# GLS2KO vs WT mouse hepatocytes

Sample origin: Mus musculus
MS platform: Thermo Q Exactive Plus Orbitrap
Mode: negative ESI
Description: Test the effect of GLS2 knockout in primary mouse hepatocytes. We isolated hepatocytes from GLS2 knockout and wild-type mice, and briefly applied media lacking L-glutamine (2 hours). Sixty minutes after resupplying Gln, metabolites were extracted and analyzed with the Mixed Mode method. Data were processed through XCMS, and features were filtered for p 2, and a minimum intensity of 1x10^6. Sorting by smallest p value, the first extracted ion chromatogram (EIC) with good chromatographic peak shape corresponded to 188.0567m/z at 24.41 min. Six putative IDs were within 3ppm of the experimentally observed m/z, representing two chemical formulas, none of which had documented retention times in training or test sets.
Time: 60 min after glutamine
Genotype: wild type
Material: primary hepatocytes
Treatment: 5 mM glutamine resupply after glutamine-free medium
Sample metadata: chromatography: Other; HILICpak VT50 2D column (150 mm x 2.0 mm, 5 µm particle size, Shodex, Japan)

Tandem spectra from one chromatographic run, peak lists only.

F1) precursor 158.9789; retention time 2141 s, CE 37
+++ (above 40% of base peak): 130.9838
++ (10-40%): 102.9890, 114.0399, 133.9979

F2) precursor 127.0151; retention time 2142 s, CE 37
+++ (above 40% of base peak): 126.9053

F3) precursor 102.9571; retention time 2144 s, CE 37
+++ (above 40% of base peak): 55.6150, 55.6930, 64.9350, 81.7169, 98.8393

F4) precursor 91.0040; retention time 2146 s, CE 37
+++ (above 40% of base peak): 65.6105, 73.3321, 79.8696

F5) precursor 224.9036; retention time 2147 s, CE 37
+++ (above 40% of base peak): 126.9054
+ (below 10%): 71.8828, 224.9044

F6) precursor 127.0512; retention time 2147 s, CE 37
+++ (above 40% of base peak): 126.9053

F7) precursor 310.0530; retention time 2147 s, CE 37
+++ (above 40% of base peak): 102.0564, 170.0441, 174.0774, 253.0066, 260.8128, 303.1187

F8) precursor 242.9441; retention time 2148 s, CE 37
+++ (above 40% of base peak): 146.9618, 174.9566
++ (10-40%): 118.9667
+ (below 10%): 152.8120, 236.0018

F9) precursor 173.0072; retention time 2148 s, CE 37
+++ (above 40% of base peak): 75.0090, 154.9480
+ (below 10%): 60.9224, 76.9702

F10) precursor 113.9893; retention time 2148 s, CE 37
+++ (above 40% of base peak): 80.3090

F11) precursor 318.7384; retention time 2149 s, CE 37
+++ (above 40% of base peak): 318.7386
++ (10-40%): 126.9054
+ (below 10%): 84.8750, 314.2683

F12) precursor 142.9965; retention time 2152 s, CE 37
+++ (above 40% of base peak): 75.0089
++ (10-40%): 70.9778
+ (below 10%): 66.9178, 112.0144, 119.1011

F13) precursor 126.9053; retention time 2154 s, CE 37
+++ (above 40% of base peak): 126.9053

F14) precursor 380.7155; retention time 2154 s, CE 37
+++ (above 40% of base peak): 126.9055
+ (below 10%): 61.6878, 70.5155, 380.7166

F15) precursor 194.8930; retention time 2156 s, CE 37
+++ (above 40% of base peak): 126.9053
+ (below 10%): 175.0673, 194.8933

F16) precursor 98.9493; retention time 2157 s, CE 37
+++ (above 40% of base peak): 98.9494
+ (below 10%): 51.3760, 63.5088, 72.2708, 72.2743, 81.1783

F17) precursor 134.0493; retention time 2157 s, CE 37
+++ (above 40% of base peak): 134.0476
++ (10-40%): 72.2713, 107.0368
+ (below 10%): 65.4542, 107.5739, 114.2857

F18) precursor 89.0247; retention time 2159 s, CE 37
+++ (above 40% of base peak): 89.0246
++ (10-40%): 72.4170

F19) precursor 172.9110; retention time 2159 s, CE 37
+++ (above 40% of base peak): 75.0089, 154.9479
+ (below 10%): 84.9614, 127.9910

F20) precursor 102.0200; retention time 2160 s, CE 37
+++ (above 40% of base peak): 74.1429, 75.0290, 82.5322

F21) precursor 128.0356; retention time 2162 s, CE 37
+++ (above 40% of base peak): 128.0356
++ (10-40%): 57.5222, 63.6988, 72.5567, 98.5091, 101.4328, 126.2926

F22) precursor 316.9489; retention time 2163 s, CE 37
+++ (above 40% of base peak): 112.9860, 126.9052
+ (below 10%): 286.0873

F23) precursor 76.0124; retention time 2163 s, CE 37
+++ (above 40% of base peak): 72.0725, 76.0124
++ (10-40%): 51.9020, 52.6992, 72.0690

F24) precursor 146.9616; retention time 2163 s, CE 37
+++ (above 40% of base peak): 58.1694, 58.5234, 64.0078, 64.5092, 66.2975, 69.3739, 74.5689, 84.0593, 103.7344, 128.0144

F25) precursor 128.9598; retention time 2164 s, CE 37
+++ (above 40% of base peak): 72.4042, 72.6828, 122.7671

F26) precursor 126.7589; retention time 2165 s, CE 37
+++ (above 40% of base peak): 126.9054

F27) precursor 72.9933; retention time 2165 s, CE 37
+++ (above 40% of base peak): 56.9016, 72.9933

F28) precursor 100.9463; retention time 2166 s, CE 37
+++ (above 40% of base peak): 100.9464
+ (below 10%): 61.1346, 65.7244, 71.2600, 82.2350

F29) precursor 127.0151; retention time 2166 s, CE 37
+++ (above 40% of base peak): 126.9054

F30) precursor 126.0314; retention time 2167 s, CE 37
+++ (above 40% of base peak): 61.3659, 67.4389, 68.3780
